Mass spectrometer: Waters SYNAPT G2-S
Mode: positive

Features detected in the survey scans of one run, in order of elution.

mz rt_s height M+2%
413.143 299 3.3e3 -
125.033 299 2.3e3 -
325.094 299 1.9e3 -
325.789 299 1.8e3 -
371.204 299 1.6e3 -
339.177 299 1.3e3 -
325.366 299 1.3e3 -
293.137 303 2.9e3 -
461.107 303 2.7e3 -
199.022 303 2.4e3 -
306.189 303 2.3e3 -
151.076 303 2.1e3 -
289.102 303 1.5e3 -
120.082 303 9.2e2 -
287.096 303 5.0e2 -
181.086 308 3.5e3 -
325.859 308 7.1e2 -
179.918 308 5.3e2 -
423.101 308 5.3e2 -
385.146 311 3.5e3 -
345.178 311 2.1e3 -
385.060 311 1.1e3 -
236.939 311 8.8e2 -
223.907 311 7.1e2 -
167.918 311 6.4e2 -
208.943 311 5.7e2 -
282.223 311 2.9e2 -
268.910 316 1.4e3 -
233.077 316 1.4e3 -
168.102 316 1.2e3 -
218.928 316 9.9e2 -
159.957 316 9.2e2 -
245.164 316 7.1e2 -
108.082 316 6.1e2 -
182.058 316 5.9e2 -
114.972 316 5.7e2 -
237.935 316 4.8e2 -
250.901 316 4.5e2 -
195.912 319 3.5e3 -
137.988 319 3.0e3 -
